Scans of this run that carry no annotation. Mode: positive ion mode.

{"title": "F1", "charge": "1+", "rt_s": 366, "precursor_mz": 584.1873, "MZ": [89.060, 91.057, 133.086, 143.183, 161.900, 219.794, 223.064, 225.044, 281.295, 282.276, 282.305, 283.282, 284.286, 299.062, 299.306, 300.309, 316.955, 355.070, 538.539, 539.542], "relInt": [10, 7, 7, 4, 4, 4, 19, 9, 25, 64, 8, 100, 24, 14, 21, 24, 6, 17, 26, 21]}

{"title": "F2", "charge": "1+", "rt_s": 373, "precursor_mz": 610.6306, "MZ": [281.295, 282.279, 299.306, 309.327, 310.311, 316.939, 316.972, 327.336, 537.537, 565.564], "relInt": [36, 100, 33, 20, 59, 4, 5, 13, 15, 32]}

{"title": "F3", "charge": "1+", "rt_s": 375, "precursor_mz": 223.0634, "MZ": [91.058, 136.087, 163.058, 172.125, 177.073, 177.114, 205.104, 207.032, 223.064], "relInt": [7, 11, 24, 12, 25, 18, 9, 9, 100]}

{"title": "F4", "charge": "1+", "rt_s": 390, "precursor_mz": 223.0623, "MZ": [89.060, 91.889, 97.912, 99.126, 117.896, 143.902, 146.093, 163.058, 167.106, 172.124, 177.073, 177.114, 205.104, 205.227, 223.063], "relInt": [18, 22, 19, 13, 15, 22, 18, 100, 17, 33, 38, 51, 17, 16, 50]}

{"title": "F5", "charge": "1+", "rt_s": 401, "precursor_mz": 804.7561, "MZ": [196.170, 214.180, 214.202, 460.416, 478.427], "relInt": [68, 100, 2, 17, 13]}

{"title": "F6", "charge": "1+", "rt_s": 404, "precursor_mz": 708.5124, "MZ": [316.981, 317.013, 327.078, 383.141, 439.203, 495.266, 551.328, 607.391, 663.454], "relInt": [4, 4, 7, 29, 56, 100, 50, 59, 58]}

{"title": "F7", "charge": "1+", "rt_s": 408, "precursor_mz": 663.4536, "MZ": [91.890, 251.049, 327.078, 383.141, 439.203, 439.264, 468.993, 495.192, 495.266, 551.329, 607.392, 663.452], "relInt": [3, 2, 37, 65, 84, 4, 2, 3, 100, 45, 28, 8]}

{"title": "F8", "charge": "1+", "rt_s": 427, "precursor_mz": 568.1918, "MZ": [91.057, 149.045, 167.056, 223.064, 225.043, 227.022, 237.079, 239.095, 268.978, 281.051, 283.030, 285.010, 297.083, 299.062, 303.021, 344.977, 355.070, 359.029, 371.101, 373.081, 415.037, 503.108], "relInt": [42, 10, 19, 31, 19, 4, 82, 4, 7, 11, 6, 33, 5, 100, 5, 10, 65, 12, 24, 8, 11, 4]}

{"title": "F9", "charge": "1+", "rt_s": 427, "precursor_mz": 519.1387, "MZ": [91.057, 91.886, 91.891, 114.115, 149.045, 167.056, 177.162, 208.255, 223.064, 225.043, 239.095, 259.004, 261.767, 281.052, 283.030, 299.062, 344.977, 359.030, 415.036], "relInt": [18, 3, 3, 2, 17, 37, 2, 3, 5, 5, 8, 2, 3, 10, 9, 100, 24, 7, 9]}

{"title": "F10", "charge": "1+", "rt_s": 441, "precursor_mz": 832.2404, "MZ": [91.057, 149.045, 167.056, 189.782, 221.085, 225.043, 239.095, 268.979, 281.052, 283.033, 285.010, 299.062, 303.021, 304.178, 317.045, 344.977, 355.070, 359.031, 373.081, 415.038, 418.994, 429.091], "relInt": [65, 15, 32, 5, 19, 20, 57, 12, 11, 5, 38, 95, 7, 5, 6, 14, 100, 25, 13, 15, 11, 10]}

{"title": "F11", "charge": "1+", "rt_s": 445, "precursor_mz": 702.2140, "MZ": [91.057, 140.107, 149.045, 157.133, 167.055, 223.065, 225.043, 243.152, 268.978, 281.051, 283.031, 285.010, 297.084, 299.061, 303.020, 317.094, 355.070, 359.029, 371.102, 373.081, 429.088, 445.120], "relInt": [100, 8, 15, 9, 34, 33, 33, 8, 9, 15, 9, 77, 9, 92, 9, 12, 98, 80, 22, 10, 25, 8]}

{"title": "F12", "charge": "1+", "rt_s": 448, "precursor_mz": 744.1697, "MZ": [91.057, 149.045, 167.056, 221.085, 223.064, 225.044, 239.095, 281.051, 283.031, 285.010, 299.062, 344.977, 355.070, 359.028, 400.984, 415.036, 418.995, 460.952, 478.964, 489.055, 534.971, 549.019], "relInt": [78, 41, 65, 27, 9, 23, 73, 11, 9, 15, 97, 21, 23, 8, 14, 20, 100, 17, 9, 48, 32, 9]}

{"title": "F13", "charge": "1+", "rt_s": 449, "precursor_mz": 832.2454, "MZ": [91.057, 149.045, 167.056, 221.084, 225.043, 239.095, 263.043, 268.979, 281.052, 285.010, 299.062, 303.021, 344.978, 355.070, 359.030, 373.082, 415.038, 418.996, 429.089, 725.050], "relInt": [68, 21, 44, 21, 33, 62, 4, 10, 12, 37, 100, 7, 19, 97, 27, 14, 14, 15, 8, 4]}

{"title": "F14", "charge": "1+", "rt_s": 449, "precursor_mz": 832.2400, "MZ": [91.057, 149.045, 167.056, 221.085, 225.043, 239.095, 248.192, 268.980, 281.051, 283.032, 285.010, 299.062, 303.020, 317.053, 344.976, 355.070, 359.030, 373.080, 409.467, 415.038, 418.996, 429.090], "relInt": [58, 20, 44, 12, 23, 59, 4, 7, 12, 6, 36, 82, 12, 5, 14, 100, 27, 15, 4, 11, 7, 4]}

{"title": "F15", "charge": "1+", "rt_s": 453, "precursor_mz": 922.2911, "MZ": [88.065, 91.057, 109.897, 167.056, 223.064, 225.043, 239.098, 268.978, 281.051, 283.032, 285.010, 297.083, 299.062, 303.022, 317.083, 342.999, 355.070, 359.030, 371.102, 373.081, 429.088, 771.167], "relInt": [5, 100, 5, 18, 19, 23, 8, 13, 11, 6, 63, 8, 70, 7, 7, 7, 98, 53, 19, 21, 22, 6]}

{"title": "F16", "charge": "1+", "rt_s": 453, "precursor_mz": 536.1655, "MZ": [91.057, 149.045, 167.056, 221.085, 223.063, 225.043, 239.096, 281.051, 283.031, 299.062, 344.977, 359.029, 415.036, 503.108], "relInt": [14, 16, 26, 3, 4, 3, 7, 13, 6, 100, 14, 8, 15, 6]}

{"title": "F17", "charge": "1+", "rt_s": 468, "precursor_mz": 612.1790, "MZ": [91.057, 149.045, 167.056, 223.063, 225.044, 239.094, 240.097, 241.094, 282.277, 283.283, 285.009, 286.011, 287.007, 299.062, 301.059, 310.307, 311.312, 355.070, 356.071, 357.068, 566.568, 567.575], "relInt": [100, 18, 28, 25, 18, 42, 16, 17, 36, 39, 46, 15, 38, 93, 27, 22, 26, 94, 33, 94, 23, 15]}

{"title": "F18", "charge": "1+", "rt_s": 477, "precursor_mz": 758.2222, "MZ": [91.057, 149.045, 167.055, 221.085, 225.043, 227.023, 239.095, 268.979, 281.052, 285.010, 299.062, 314.691, 342.996, 344.976, 355.070, 359.029, 407.189, 415.038, 429.087, 503.104, 539.035, 700.734], "relInt": [40, 20, 35, 8, 22, 4, 24, 5, 12, 10, 100, 3, 3, 19, 17, 41, 3, 12, 11, 7, 4, 3]}

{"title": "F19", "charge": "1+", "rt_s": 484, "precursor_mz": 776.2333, "MZ": [91.057, 149.045, 167.056, 223.064, 225.043, 227.023, 268.979, 281.051, 283.030, 285.010, 297.082, 299.062, 303.021, 342.997, 344.977, 355.070, 359.029, 371.102, 373.082, 415.037, 429.089, 445.121], "relInt": [79, 16, 26, 32, 29, 7, 15, 11, 6, 65, 8, 92, 9, 6, 6, 100, 65, 29, 11, 6, 24, 8]}

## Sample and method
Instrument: Q Exactive
Study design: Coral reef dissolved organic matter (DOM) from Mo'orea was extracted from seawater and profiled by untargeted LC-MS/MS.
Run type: blank
Method: Q Exactive LC-MS/MS, PPL extract
Project: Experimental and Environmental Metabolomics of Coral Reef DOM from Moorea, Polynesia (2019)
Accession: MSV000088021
